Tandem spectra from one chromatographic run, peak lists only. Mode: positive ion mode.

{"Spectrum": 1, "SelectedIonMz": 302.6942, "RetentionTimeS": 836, "mz": [113.071,116.071,118.085,120.082,129.103,132.102,136.077,159.113,196.113,216.133,226.160,244.133,245.119,255.146], "I": [14.7,16.0,40.8,27.9,100.0,13.9,30.6,27.9,17.5,16.2,18.0,13.4,13.2,16.2]}

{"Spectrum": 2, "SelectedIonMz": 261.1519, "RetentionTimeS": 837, "mz": [86.096,102.055,110.073,111.077,120.082,121.082,129.066,129.101,132.101,136.079,140.106,154.085,167.092,181.092], "I": [10.9,98.8,24.5,12.7,14.8,10.3,12.4,36.3,100.0,16.3,10.6,10.9,12.1,10.6]}

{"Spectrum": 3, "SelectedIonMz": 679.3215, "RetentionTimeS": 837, "mz": [110.071,126.055,213.088,226.116,244.130,320.171,332.146,333.147,348.166,349.170,411.226,451.192,469.202,560.245], "I": [16.1,4.4,12.7,5.2,7.1,13.2,59.2,8.8,100.0,13.6,4.1,3.8,5.1,9.1]}

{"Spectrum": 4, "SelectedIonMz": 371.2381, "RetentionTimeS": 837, "mz": [110.072,116.070,120.082,127.087,129.102,130.086,147.112,155.081,181.109,197.129,209.103,215.138,225.170,254.122], "I": [100.0,10.3,10.3,12.6,60.1,77.2,33.7,10.6,25.0,62.1,13.4,9.9,9.6,9.7]}

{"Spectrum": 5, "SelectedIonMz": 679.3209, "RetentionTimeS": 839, "mz": [101.070,110.072,129.100,136.074,201.129,213.087,229.118,244.131,286.136,320.173,332.145,333.150,348.166,349.169], "I": [8.2,12.8,8.9,9.1,8.8,12.8,8.6,16.1,8.2,16.1,31.1,11.3,100.0,22.0]}

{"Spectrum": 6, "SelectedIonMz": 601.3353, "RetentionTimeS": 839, "mz": [129.102,155.081,215.139,222.123,240.135,243.138,351.162,353.219,369.179,370.180,454.266,464.248,482.262,483.267], "I": [44.0,19.4,25.4,24.6,81.2,28.7,32.0,18.6,100.0,25.7,39.9,19.7,57.1,21.6]}

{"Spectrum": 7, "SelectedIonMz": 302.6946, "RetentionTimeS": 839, "mz": [114.091,115.090,116.071,118.084,120.082,129.101,130.088,132.102,136.075,159.114,160.116,195.115,216.135,227.109], "I": [14.6,14.6,18.1,22.3,32.4,59.3,17.8,25.3,49.7,100.0,19.9,15.2,15.2,13.8]}

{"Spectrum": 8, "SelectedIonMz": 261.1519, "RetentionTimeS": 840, "mz": [96.043,102.055,103.055,110.071,120.081,129.067,129.101,130.049,132.102,136.076,141.066,142.049,152.107,197.129], "I": [8.0,91.0,8.4,23.3,18.5,19.9,13.2,7.6,100.0,8.8,19.9,8.8,22.9,13.8]}

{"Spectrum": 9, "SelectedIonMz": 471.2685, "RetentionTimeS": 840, "mz": [120.083,129.105,130.053,136.074,155.080,186.087,215.139,216.142,217.143,229.130,244.129,245.130,257.124,273.155], "I": [3.4,4.4,2.7,2.5,2.7,13.1,100.0,10.2,3.7,14.7,21.8,3.6,10.4,4.1]}

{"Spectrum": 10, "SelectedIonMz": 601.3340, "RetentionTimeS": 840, "mz": [120.066,127.087,129.103,215.138,226.122,240.133,243.134,351.166,352.173,369.175,370.180,454.264,482.260,483.264], "I": [18.2,15.3,43.5,27.0,16.8,60.5,28.7,43.5,19.6,100.0,28.7,53.4,60.0,23.3]}

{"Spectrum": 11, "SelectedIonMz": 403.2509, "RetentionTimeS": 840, "mz": [110.069,118.086,120.082,129.102,136.077,157.136,159.078,166.087,201.121,203.104,215.139,230.114,237.134,299.201], "I": [22.3,37.4,28.1,100.0,26.6,35.3,28.4,23.7,28.1,57.2,30.6,24.8,51.1,42.8]}

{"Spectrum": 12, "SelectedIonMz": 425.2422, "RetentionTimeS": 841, "mz": [110.073,116.069,118.085,120.082,129.103,155.078,173.129,186.085,211.147,215.139,219.135,221.127,229.153,286.147], "I": [17.9,19.9,15.3,26.1,46.3,12.2,11.9,13.1,23.0,100.0,16.8,31.2,14.2,14.5]}

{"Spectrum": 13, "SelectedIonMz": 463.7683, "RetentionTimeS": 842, "mz": [120.082,129.101,147.112,155.084,169.132,201.125,215.139,216.141,217.084,217.142,235.090,348.173,377.683,456.268], "I": [4.6,4.4,3.9,3.6,5.8,14.1,100.0,13.8,6.3,8.7,3.8,4.8,3.5,3.6]}

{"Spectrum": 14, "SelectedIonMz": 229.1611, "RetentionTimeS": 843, "mz": [79.025,100.111,100.960,103.055,111.094,112.086,114.055,116.071,118.966,125.070,130.085,155.119,165.141,169.074], "I": [8.0,8.4,9.5,8.4,8.7,9.1,12.5,100.0,12.5,9.1,20.9,9.1,8.4,8.4]}

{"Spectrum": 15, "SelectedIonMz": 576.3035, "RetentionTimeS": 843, "mz": [110.072,129.100,130.087,147.112,214.118,215.138,216.137,234.143,243.132,320.171,321.177,322.179,348.165,349.168], "I": [18.1,12.0,13.9,13.3,12.6,16.6,15.7,11.4,11.1,12.6,28.0,12.0,100.0,31.3]}

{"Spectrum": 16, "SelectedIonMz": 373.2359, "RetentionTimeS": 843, "mz": [110.071,129.102,132.102,141.103,147.115,156.101,187.143,201.123,202.125,215.138,240.134,258.146,260.198,371.227], "I": [8.8,83.5,23.8,8.4,8.1,10.0,21.8,100.0,9.4,10.8,31.2,22.4,29.4,10.6]}

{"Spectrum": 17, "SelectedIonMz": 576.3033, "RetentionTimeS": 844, "mz": [110.072,129.102,130.087,147.112,199.128,229.119,231.103,234.143,320.170,321.179,348.166,349.171,471.242,574.318], "I": [11.7,14.2,7.5,10.5,8.8,7.5,8.2,19.2,10.5,10.9,100.0,23.4,14.6,9.2]}

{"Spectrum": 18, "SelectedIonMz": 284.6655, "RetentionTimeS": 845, "mz": [110.072,118.086,120.081,124.087,235.119,236.121,237.100,241.129,245.102,253.128,263.115,264.105,281.125,282.128], "I": [9.1,14.1,33.0,28.7,41.3,10.1,14.8,12.0,8.9,16.2,64.8,13.8,100.0,13.7]}

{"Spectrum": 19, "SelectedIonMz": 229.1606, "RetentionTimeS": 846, "mz": [99.008,100.958,110.073,115.980,116.071,117.071,118.046,118.076,120.082,127.053,129.102,183.151,192.982,222.080], "I": [8.5,9.8,7.6,8.2,100.0,8.8,7.6,9.8,12.2,7.3,27.4,8.2,7.6,7.9]}

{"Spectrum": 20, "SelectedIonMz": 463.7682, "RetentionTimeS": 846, "mz": [129.102,130.048,136.076,201.123,202.127,215.139,216.140,217.082,217.134,229.120,235.091,313.116,343.197,445.190], "I": [6.5,5.2,5.1,32.1,8.5,100.0,18.3,16.2,6.2,15.3,14.4,5.1,5.3,6.0]}

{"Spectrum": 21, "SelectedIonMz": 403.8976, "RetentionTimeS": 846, "mz": [110.072,120.080,129.103,166.060,186.087,209.138,215.140,220.109,227.102,237.134,240.134,243.138,350.222,380.192], "I": [48.0,38.8,99.4,73.0,27.6,34.5,27.6,34.9,28.6,100.0,41.1,29.0,56.2,29.9]}

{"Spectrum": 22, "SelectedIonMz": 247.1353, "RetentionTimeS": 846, "mz": [96.080,98.023,110.024,111.092,112.075,113.106,124.076,129.103,130.088,132.102,139.087,141.102,149.106,166.089], "I": [14.2,19.9,37.2,14.7,18.2,31.4,11.5,100.0,13.0,13.7,26.9,46.4,13.7,18.5]}

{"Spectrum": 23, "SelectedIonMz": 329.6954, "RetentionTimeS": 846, "mz": [110.072,112.087,115.085,116.071,120.081,129.103,147.113,194.112,209.091,217.119,240.143,244.167,268.139,269.144], "I": [13.7,12.9,9.4,9.7,30.5,40.8,15.8,13.3,10.9,51.2,13.7,17.5,100.0,18.0]}

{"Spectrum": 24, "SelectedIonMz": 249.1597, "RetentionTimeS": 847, "mz": [110.024,113.107,120.079,124.039,129.102,130.088,132.102,133.104,141.103,156.102,166.087,201.121,222.124,240.133], "I": [32.1,17.2,7.3,9.5,100.0,8.5,29.2,10.5,40.5,7.8,20.1,9.6,9.0,22.2]}

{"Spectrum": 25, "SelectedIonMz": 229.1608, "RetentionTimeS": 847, "mz": [98.049,100.114,107.046,109.077,110.071,112.086,113.074,116.071,118.072,120.083,129.103,138.130,141.111,164.926], "I": [5.9,10.8,8.9,5.6,8.2,5.0,5.0,100.0,6.3,6.7,15.0,5.2,5.2,5.4]}

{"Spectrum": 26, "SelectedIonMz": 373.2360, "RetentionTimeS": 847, "mz": [129.102,132.102,133.059,141.103,143.118,169.096,175.120,201.124,240.135,260.197,272.136,315.712,358.187,371.229], "I": [100.0,11.3,10.3,11.9,23.2,12.8,14.4,88.4,28.8,21.1,23.2,9.3,16.1,10.2]}

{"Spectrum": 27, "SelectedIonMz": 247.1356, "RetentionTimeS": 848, "mz": [98.026,103.054,110.024,110.071,113.108,120.080,124.039,129.102,132.101,139.084,141.103,142.086,147.112,156.102], "I": [24.3,18.9,100.0,25.0,59.1,15.5,19.9,82.4,26.7,12.5,68.9,11.8,13.5,18.2]}

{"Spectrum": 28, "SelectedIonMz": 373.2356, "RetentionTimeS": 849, "mz": [120.080,129.102,143.118,169.098,173.130,175.117,201.122,240.134,243.134,260.198,272.135,288.201,358.182,359.237], "I": [15.2,100.0,52.3,21.1,18.0,34.0,81.1,28.7,16.0,27.1,29.9,19.5,29.5,21.3]}

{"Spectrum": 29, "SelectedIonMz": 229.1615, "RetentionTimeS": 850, "mz": [100.112,103.056,110.069,113.071,115.088,116.071,117.073,118.086,129.102,130.104,132.097,138.128,151.091,183.148], "I": [4.0,5.2,9.9,7.5,6.3,100.0,11.1,7.2,55.0,5.0,4.0,15.3,4.0,4.9]}

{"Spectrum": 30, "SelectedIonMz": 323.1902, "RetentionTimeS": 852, "mz": [110.071,112.085,118.086,120.081,129.066,129.101,136.076,185.097,197.125,210.159,251.111,268.140,269.124,286.152], "I": [31.1,20.9,42.9,32.2,23.6,37.0,18.5,24.7,22.5,22.0,31.9,42.6,100.0,66.5]}

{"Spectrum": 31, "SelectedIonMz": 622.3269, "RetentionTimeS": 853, "mz": [115.087,187.073,203.103,204.106,229.124,229.150,231.096,235.109,243.136,247.128,460.210,464.716,507.265,620.332], "I": [5.7,5.1,100.0,13.4,4.5,4.9,12.7,4.6,6.7,10.0,4.7,5.4,5.7,6.2]}

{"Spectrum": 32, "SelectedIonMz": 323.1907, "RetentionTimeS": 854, "mz": [118.086,120.082,129.101,147.116,158.086,185.104,194.068,208.108,213.124,240.145,268.138,269.124,270.126,286.150], "I": [25.6,27.7,47.5,24.0,20.7,30.2,44.6,18.6,19.8,26.4,94.6,95.5,21.5,100.0]}

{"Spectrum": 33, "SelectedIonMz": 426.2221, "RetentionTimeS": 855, "mz": [129.101,130.086,136.077,181.061,183.150,189.087,203.104,217.082,237.121,244.166,245.078,245.166,247.128,265.116], "I": [38.3,24.1,17.0,25.9,16.5,27.3,25.5,73.9,16.3,100.0,25.2,18.3,17.2,21.8]}

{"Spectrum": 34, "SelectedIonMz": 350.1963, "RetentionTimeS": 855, "mz": [101.071,110.071,118.089,120.081,129.103,143.119,156.077,171.077,187.145,189.087,201.125,203.103,217.080,269.161], "I": [12.5,66.9,12.5,26.5,30.2,15.4,100.0,13.4,92.2,16.1,13.8,16.3,15.4,23.9]}

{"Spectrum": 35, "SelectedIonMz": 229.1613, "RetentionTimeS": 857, "mz": [100.119,103.052,106.077,110.024,110.071,116.070,117.072,122.071,125.067,129.101,132.081,138.134,153.100,181.100], "I": [5.3,5.0,5.9,5.3,12.3,100.0,13.6,8.3,6.6,8.3,5.3,5.9,6.8,5.3]}

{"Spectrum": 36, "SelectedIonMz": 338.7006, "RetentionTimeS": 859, "mz": [110.071,120.081,129.103,136.077,143.118,156.077,171.113,177.102,178.111,212.101,226.117,228.134,244.125,266.163], "I": [100.0,61.8,79.5,32.7,37.0,79.9,28.7,64.6,26.0,23.6,32.3,60.3,24.4,25.6]}

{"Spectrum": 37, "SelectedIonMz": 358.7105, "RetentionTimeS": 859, "mz": [102.056,110.072,120.080,129.101,147.112,157.107,159.075,186.123,187.107,203.066,215.138,221.109,229.158,240.135], "I": [19.1,19.4,29.3,47.4,21.4,21.4,27.6,20.1,20.4,25.0,100.0,19.4,19.7,22.4]}

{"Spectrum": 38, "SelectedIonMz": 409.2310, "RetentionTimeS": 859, "mz": [110.072,118.086,120.081,127.085,129.101,136.074,138.055,145.098,173.091,202.053,219.086,229.117,269.122,336.685], "I": [19.0,44.1,19.6,23.1,65.0,26.4,60.4,100.0,21.2,30.3,24.8,18.5,18.7,17.4]}

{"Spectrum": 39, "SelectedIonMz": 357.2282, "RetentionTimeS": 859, "mz": [118.087,120.082,129.103,132.103,143.114,156.076,173.093,183.148,199.106,209.094,215.139,240.133,241.139,353.232], "I": [31.4,28.8,40.8,15.4,17.7,14.4,17.7,26.1,15.4,21.4,100.0,17.4,14.4,16.7]}

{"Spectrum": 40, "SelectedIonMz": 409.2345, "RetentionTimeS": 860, "mz": [110.072,118.086,129.102,132.102,138.055,145.097,146.099,155.081,173.092,219.077,286.157,294.146,336.691,387.201], "I": [10.6,35.4,29.4,9.6,14.9,100.0,11.2,13.6,36.9,10.0,10.8,12.1,13.2,10.0]}

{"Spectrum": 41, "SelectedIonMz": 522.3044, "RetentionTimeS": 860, "mz": [110.071,118.088,120.070,129.101,132.103,185.091,185.165,186.167,205.098,213.158,215.100,279.132,300.188,372.700], "I": [22.0,22.7,25.4,21.2,17.8,24.6,67.8,19.7,17.0,100.0,27.7,67.8,46.6,29.9]}

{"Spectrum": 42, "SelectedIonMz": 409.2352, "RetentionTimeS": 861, "mz": [101.071,118.087,129.103,138.055,145.098,156.078,173.092,201.124,231.168,269.124,280.144,286.152,336.686,398.166], "I": [9.4,33.7,13.6,11.2,100.0,8.3,37.7,9.9,7.0,9.8,7.8,9.5,12.3,7.3]}

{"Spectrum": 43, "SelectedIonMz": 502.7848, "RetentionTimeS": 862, "mz": [118.085,129.102,136.078,189.124,229.121,243.136,263.110,299.168,369.177,400.212,408.707,408.732,500.276,501.275], "I": [35.1,43.2,22.1,31.7,26.2,35.8,22.5,28.4,25.1,23.6,29.9,23.2,100.0,25.8]}

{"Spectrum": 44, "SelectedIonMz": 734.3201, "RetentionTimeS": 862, "mz": [116.072,129.102,130.104,138.054,155.080,195.117,213.085,226.120,227.121,244.127,355.163,362.141,363.140,373.170], "I": [11.3,100.0,16.9,12.7,20.1,13.4,18.0,35.6,13.0,67.2,26.8,35.2,21.8,29.9]}

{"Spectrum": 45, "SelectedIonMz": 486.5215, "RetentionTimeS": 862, "mz": [110.072,116.069,129.103,132.101,140.070,159.090,169.098,183.150,185.090,188.070,201.089,203.103,205.098,231.097], "I": [16.5,25.3,30.2,18.7,21.7,22.3,35.0,33.1,21.5,44.6,17.4,100.0,38.0,65.9]}

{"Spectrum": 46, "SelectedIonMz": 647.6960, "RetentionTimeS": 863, "mz": [132.103,141.069,203.102,204.104,217.118,229.154,231.099,232.102,245.070,302.136,429.191,644.390,645.329,645.373], "I": [25.9,11.4,66.3,11.4,12.5,13.7,100.0,15.3,13.7,25.1,16.5,11.8,12.9,13.3]}

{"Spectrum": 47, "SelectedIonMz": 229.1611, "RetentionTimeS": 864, "mz": [107.984,115.864,116.070,117.077,119.063,120.084,123.053,129.101,135.982,140.958,160.008,166.141,174.971,191.914], "I": [9.9,9.1,100.0,14.5,11.4,12.9,9.1,14.5,10.3,9.1,9.1,9.1,9.9,9.5]}

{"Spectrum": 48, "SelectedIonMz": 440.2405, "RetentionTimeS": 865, "mz": [120.080,129.102,130.086,136.075,147.114,187.108,189.087,215.137,231.094,233.133,235.111,276.155,326.169,408.731], "I": [80.6,58.3,36.9,36.1,71.8,100.0,50.0,44.4,39.3,46.4,34.5,42.5,36.9,42.1]}

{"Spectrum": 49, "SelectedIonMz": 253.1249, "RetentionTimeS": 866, "mz": [103.055,107.049,110.022,110.071,113.113,120.081,121.084,129.102,131.049,139.088,153.066,166.092,201.136,210.186], "I": [20.4,6.8,3.6,10.9,3.6,100.0,15.1,15.4,6.9,4.0,3.3,4.0,3.9,3.5]}

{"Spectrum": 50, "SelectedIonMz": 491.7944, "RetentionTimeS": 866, "mz": [129.103,142.123,169.132,187.145,197.128,203.105,215.138,217.080,231.096,244.167,325.186,326.169,358.210,373.206], "I": [42.6,35.4,45.2,100.0,81.0,26.6,73.8,32.7,47.5,55.9,28.5,30.4,34.6,57.8]}

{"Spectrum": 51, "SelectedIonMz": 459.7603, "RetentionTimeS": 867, "mz": [118.088,129.102,130.086,132.103,175.108,185.092,203.103,215.140,216.098,229.155,243.134,244.093,244.130,246.183], "I": [23.0,34.9,70.0,27.8,100.0,48.1,82.6,23.8,29.8,22.1,24.1,33.8,29.2,28.9]}

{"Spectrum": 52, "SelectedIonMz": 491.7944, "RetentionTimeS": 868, "mz": [102.055,110.071,116.070,129.103,187.143,197.132,215.139,217.080,230.114,244.167,245.073,325.184,326.172,359.123], "I": [29.3,25.7,34.7,37.3,100.0,35.7,69.8,38.3,42.1,25.1,32.8,23.5,31.2,26.0]}

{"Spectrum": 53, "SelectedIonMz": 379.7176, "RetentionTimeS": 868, "mz": [113.074,120.080,129.103,136.076,147.114,159.113,160.115,182.082,201.122,235.145,263.138,272.170,310.175,311.178], "I": [18.1,21.8,45.1,48.4,32.0,100.0,13.6,24.6,19.7,18.1,22.7,14.7,19.7,15.3]}

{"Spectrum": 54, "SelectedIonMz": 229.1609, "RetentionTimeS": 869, "mz": [100.112,110.073,115.073,115.966,116.070,117.075,118.082,129.101,136.126,138.067,153.143,155.023,170.061,197.165], "I": [19.0,5.9,3.8,3.4,100.0,12.8,5.2,36.3,3.4,4.2,4.8,3.9,4.8,4.5]}

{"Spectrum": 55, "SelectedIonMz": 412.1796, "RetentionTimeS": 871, "mz": [120.082,129.102,130.064,130.087,132.081,147.113,159.092,170.061,171.064,190.070,229.154,240.133,258.145,276.155], "I": [27.7,62.0,14.5,19.4,17.3,32.6,100.0,66.3,14.5,18.5,46.7,20.2,18.6,20.7]}

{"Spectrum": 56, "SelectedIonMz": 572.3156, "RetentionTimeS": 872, "mz": [129.102,185.094,203.102,214.117,215.138,229.154,231.097,337.691,416.191,456.211,464.723,507.263,507.771,543.288], "I": [79.3,48.9,75.9,68.9,82.8,49.4,100.0,51.7,65.5,68.4,79.9,70.7,51.7,48.3]}

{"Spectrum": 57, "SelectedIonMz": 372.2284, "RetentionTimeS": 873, "mz": [120.080,128.108,129.102,132.100,136.075,173.128,174.132,186.125,201.123,229.154,230.158,243.132,297.157,315.166], "I": [7.3,7.6,64.5,7.7,6.8,100.0,8.3,17.4,15.9,52.1,7.9,6.9,10.1,7.0]}

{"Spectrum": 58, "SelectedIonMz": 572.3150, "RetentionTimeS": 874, "mz": [129.102,183.149,203.103,215.139,231.097,313.186,337.691,356.193,416.199,456.208,464.724,465.223,507.265,570.328], "I": [47.5,48.1,46.5,44.8,86.6,52.7,57.9,48.1,62.5,48.6,100.0,54.6,64.5,54.9]}

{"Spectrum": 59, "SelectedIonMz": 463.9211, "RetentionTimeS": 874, "mz": [102.055,110.071,187.110,199.070,215.139,216.098,216.141,229.118,244.093,267.107,354.175,354.674,424.144,454.236], "I": [22.4,56.2,18.6,23.4,100.0,27.1,15.1,15.7,20.2,31.3,30.6,16.7,17.2,18.6]}

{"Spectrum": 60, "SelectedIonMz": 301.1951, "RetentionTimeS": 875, "mz": [110.070,112.087,112.112,120.082,129.104,136.063,157.133,183.113,201.123,241.129,243.133,253.167,287.137,288.202], "I": [24.8,44.0,24.8,26.0,43.7,100.0,28.3,24.4,59.9,58.3,50.5,73.6,33.2,27.4]}

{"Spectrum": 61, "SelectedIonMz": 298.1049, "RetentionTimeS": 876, "mz": [104.059,110.070,115.086,119.036,120.081,121.082,129.103,136.062,137.066,164.054,166.107,197.104,236.131,241.130], "I": [4.5,19.2,6.0,5.5,17.5,7.2,4.2,100.0,11.3,4.4,4.5,9.0,5.1,4.4]}

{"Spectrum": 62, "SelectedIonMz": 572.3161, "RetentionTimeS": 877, "mz": [129.102,203.101,215.140,217.118,231.096,337.689,356.191,416.195,442.230,456.208,464.724,465.224,507.268,570.320], "I": [29.7,29.7,35.0,100.0,68.6,46.9,36.9,29.7,33.6,31.1,36.7,35.3,26.4,27.5]}

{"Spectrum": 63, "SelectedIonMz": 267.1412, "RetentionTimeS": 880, "mz": [103.055,110.071,120.082,121.084,129.103,130.107,146.061,152.106,158.096,160.111,166.086,186.090,197.165,215.190], "I": [11.3,10.6,100.0,15.6,28.7,6.7,4.5,4.0,4.0,2.9,4.9,3.1,4.5,3.0]}

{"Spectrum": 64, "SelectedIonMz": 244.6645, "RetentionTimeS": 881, "mz": [110.024,113.105,129.102,130.086,132.101,138.091,141.103,142.106,147.112,156.143,183.111,197.129,201.124,228.185], "I": [26.7,21.8,64.6,100.0,32.3,14.3,51.9,16.9,89.1,13.2,23.3,16.5,41.0,13.9]}

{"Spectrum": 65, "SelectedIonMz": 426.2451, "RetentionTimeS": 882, "mz": [120.080,129.103,133.060,136.076,197.130,199.181,201.086,215.141,217.083,227.174,231.096,242.148,294.184,395.197], "I": [20.1,100.0,43.1,24.1,19.2,98.8,13.8,19.7,19.4,35.6,14.5,23.7,13.8,13.8]}

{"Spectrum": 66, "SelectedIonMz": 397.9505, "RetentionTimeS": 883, "mz": [103.053,110.072,113.071,120.081,121.084,129.103,136.076,166.086,187.107,188.069,215.138,239.114,263.140,267.112], "I": [9.0,46.9,10.8,100.0,17.0,9.5,9.2,8.6,20.3,7.5,9.9,10.0,9.8,8.5]}

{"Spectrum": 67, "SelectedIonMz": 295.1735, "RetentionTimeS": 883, "mz": [102.056,107.048,110.072,119.047,120.081,123.044,129.065,129.103,131.090,132.080,136.076,137.079,165.052,253.168], "I": [10.7,12.1,14.3,11.2,100.0,15.9,11.2,25.7,13.5,12.8,38.5,13.1,22.8,10.7]}

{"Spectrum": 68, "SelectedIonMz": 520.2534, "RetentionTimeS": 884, "mz": [102.055,120.081,121.084,129.102,130.086,136.077,147.113,167.082,243.134,276.174,277.157,294.181,295.185,328.127], "I": [8.2,100.0,16.5,74.5,37.4,7.8,86.5,9.7,14.3,9.5,8.4,76.7,13.3,8.6]}

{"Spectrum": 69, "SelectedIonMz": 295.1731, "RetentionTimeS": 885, "mz": [102.055,103.055,104.055,110.072,119.047,120.081,121.084,123.043,128.106,129.104,136.075,159.092,165.054,166.087], "I": [11.0,12.9,8.5,29.5,10.8,100.0,17.6,16.8,10.2,20.3,41.7,11.2,10.8,13.5]}

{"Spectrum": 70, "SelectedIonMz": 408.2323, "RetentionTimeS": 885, "mz": [110.072,118.086,120.080,129.103,132.102,136.076,143.119,166.084,189.123,213.086,235.108,236.138,240.138,386.178], "I": [22.2,24.5,68.9,82.7,81.4,40.2,78.1,27.8,51.0,22.5,100.0,31.1,30.1,56.9]}

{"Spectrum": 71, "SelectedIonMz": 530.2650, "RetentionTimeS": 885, "mz": [110.071,120.079,132.100,173.128,182.083,217.118,229.152,245.079,263.138,264.143,265.117,273.121,293.113,402.160], "I": [14.5,22.9,15.2,20.0,15.5,22.6,20.5,18.3,100.0,32.4,16.2,15.5,15.0,17.9]}

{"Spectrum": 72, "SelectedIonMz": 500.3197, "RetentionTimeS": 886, "mz": [110.072,120.082,127.088,129.103,181.099,185.164,187.108,188.070,188.111,199.108,209.091,213.161,229.158,288.157], "I": [12.6,6.0,6.6,13.5,6.2,32.2,100.0,15.3,15.8,7.5,6.3,41.4,7.5,14.7]}

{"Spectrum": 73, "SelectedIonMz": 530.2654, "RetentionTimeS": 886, "mz": [110.072,120.082,136.074,217.121,229.154,263.140,264.143,265.120,272.162,293.113,316.115,350.134,385.135,516.226], "I": [14.8,24.4,18.7,27.8,15.6,100.0,24.0,15.2,17.7,25.2,13.2,13.8,26.6,14.8]}

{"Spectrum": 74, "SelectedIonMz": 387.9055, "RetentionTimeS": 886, "mz": [102.056,120.067,120.081,129.103,130.087,132.102,136.076,147.113,213.087,229.153,231.098,234.123,241.083,243.135], "I": [32.9,38.8,98.1,92.2,34.8,100.0,34.5,33.5,78.9,38.2,82.0,32.9,59.6,62.4]}

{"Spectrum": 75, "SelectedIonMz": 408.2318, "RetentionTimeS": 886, "mz": [110.073,118.086,120.081,129.103,132.103,143.118,166.087,187.108,189.122,201.122,235.108,247.108,295.128,386.178], "I": [24.4,42.9,73.5,95.2,39.2,64.9,28.2,25.1,34.7,36.8,100.0,22.7,22.3,41.2]}

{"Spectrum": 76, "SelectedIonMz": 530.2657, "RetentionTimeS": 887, "mz": [182.082,205.095,215.140,217.120,239.104,263.139,264.144,265.118,267.108,272.160,293.114,350.137,385.136,402.164], "I": [17.5,13.3,14.8,30.5,12.7,100.0,17.6,33.1,12.2,19.4,36.3,15.3,11.2,19.3]}

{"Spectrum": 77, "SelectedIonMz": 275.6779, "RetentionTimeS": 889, "mz": [110.072,120.080,132.083,138.065,144.080,159.090,162.104,166.062,170.060,181.108,207.122,209.107,235.119,236.123], "I": [87.0,36.8,21.3,19.5,20.1,61.5,33.7,60.4,25.8,47.3,57.5,56.9,100.0,20.4]}

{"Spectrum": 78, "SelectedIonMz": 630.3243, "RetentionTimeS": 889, "mz": [116.071,129.103,228.132,244.094,256.131,301.184,327.128,345.142,357.178,469.241,487.251,497.235,515.244,612.303], "I": [32.8,32.3,28.0,35.5,24.8,23.5,26.4,28.3,28.8,24.8,52.5,100.0,42.4,22.4]}

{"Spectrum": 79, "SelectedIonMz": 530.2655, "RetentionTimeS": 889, "mz": [110.072,120.080,129.102,136.074,217.134,229.152,239.099,263.138,265.117,272.160,286.177,293.113,300.159,350.135], "I": [29.3,14.9,22.6,25.4,21.8,18.5,14.7,100.0,32.5,24.8,16.8,50.0,15.1,22.4]}

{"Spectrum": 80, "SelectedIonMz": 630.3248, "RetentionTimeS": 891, "mz": [116.071,129.103,159.079,171.113,187.070,215.140,217.119,244.093,345.140,385.183,487.256,488.255,497.235,515.242], "I": [57.3,28.2,32.3,29.4,50.0,39.2,32.0,37.0,62.0,29.1,57.0,26.0,100.0,34.2]}

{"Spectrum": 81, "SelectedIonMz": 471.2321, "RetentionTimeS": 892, "mz": [129.102,159.075,176.104,185.056,187.106,203.067,212.103,229.157,231.060,256.129,257.129,273.155,325.186,345.102], "I": [18.5,20.2,12.4,17.3,11.9,16.9,28.8,32.4,25.5,100.0,11.6,61.9,16.8,12.6]}

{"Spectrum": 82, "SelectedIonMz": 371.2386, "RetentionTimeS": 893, "mz": [110.072,120.081,129.102,130.068,130.103,136.077,157.098,169.134,215.138,216.144,223.108,229.152,240.133,258.146], "I": [10.9,22.3,100.0,5.6,8.1,10.4,7.9,7.9,49.6,5.1,5.9,6.7,7.8,6.4]}

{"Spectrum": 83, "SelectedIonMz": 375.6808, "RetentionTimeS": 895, "mz": [104.053,129.102,136.076,143.044,185.056,203.066,217.081,219.079,231.059,240.134,258.146,260.196,261.200,371.228], "I": [12.3,100.0,16.7,20.0,43.6,36.9,12.9,13.3,18.4,46.6,16.8,32.8,11.9,16.4]}

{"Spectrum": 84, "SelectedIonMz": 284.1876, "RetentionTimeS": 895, "mz": [110.072,127.087,129.102,157.132,158.096,175.119,178.135,206.128,223.156,229.154,233.139,251.151,252.152,271.180], "I": [100.0,31.1,14.9,30.2,26.7,69.6,28.9,11.4,72.0,17.0,18.7,55.5,14.3,15.8]}

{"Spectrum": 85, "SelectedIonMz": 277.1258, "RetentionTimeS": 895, "mz": [91.056,105.981,109.928,110.072,120.081,121.082,129.102,131.048,135.128,136.076,140.082,166.086,175.055,179.090], "I": [4.4,3.8,4.1,13.3,100.0,6.4,12.6,7.5,4.3,12.9,5.2,9.2,4.1,4.1]}

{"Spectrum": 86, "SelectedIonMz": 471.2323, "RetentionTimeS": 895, "mz": [129.103,133.061,185.057,212.102,226.081,229.155,230.151,231.063,244.168,246.145,256.130,273.154,294.144,311.174], "I": [40.6,30.5,20.2,26.9,18.7,100.0,18.3,18.5,16.8,36.8,64.3,24.4,18.9,31.5]}

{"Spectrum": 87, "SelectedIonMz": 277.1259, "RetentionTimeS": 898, "mz": [93.070,103.054,110.071,119.898,120.081,132.051,136.077,146.062,146.095,158.000,166.085,169.104,186.092,213.030], "I": [8.5,28.7,13.9,7.6,100.0,7.1,12.8,7.1,7.9,7.4,9.8,13.4,7.9,8.2]}

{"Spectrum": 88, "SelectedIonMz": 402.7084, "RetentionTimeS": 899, "mz": [110.072,114.054,120.082,121.085,129.103,143.118,166.086,167.086,229.153,251.150,267.110,290.162,308.171,350.145], "I": [19.8,9.4,100.0,14.6,22.4,30.6,69.1,8.3,8.8,9.3,21.2,10.0,16.0,11.2]}

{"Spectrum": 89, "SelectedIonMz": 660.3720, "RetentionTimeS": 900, "mz": [132.106,215.139,217.121,218.120,329.166,355.196,444.206,472.278,473.278,525.266,529.241,543.277,544.283,642.348], "I": [9.8,15.8,20.1,14.3,10.8,13.6,22.9,100.0,55.3,19.1,11.8,49.2,18.8,11.8]}

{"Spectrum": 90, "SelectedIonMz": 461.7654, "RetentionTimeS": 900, "mz": [129.102,136.075,165.054,182.081,186.123,201.123,215.138,216.142,314.675,315.176,357.224,357.718,371.217,459.309], "I": [34.4,86.9,26.5,100.0,21.2,70.2,50.8,53.7,44.8,22.9,37.1,30.8,26.5,24.0]}

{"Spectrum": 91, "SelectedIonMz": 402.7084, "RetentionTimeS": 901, "mz": [110.071,118.087,120.080,121.085,129.104,143.117,166.086,198.125,199.178,201.122,229.154,249.103,308.172,400.241], "I": [27.8,11.2,100.0,22.0,47.7,24.7,62.1,10.3,11.2,13.7,19.6,11.0,20.6,13.9]}

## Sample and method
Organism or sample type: Homo sapiens
Mass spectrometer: maXis
Study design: Sputum samples from people with cystic fibrosis are compared with samples from non-CF (healthy) individuals by LC-MS/MS on a maXis instrument. The design supports a comparison of disease groups.
Method: maXis instrument, HPLC
Clinical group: cystic fibrosis
Material: sputum
Study: CF sputum HPLC CF v non-CF maxis
Tags: Cystic Fibrosis
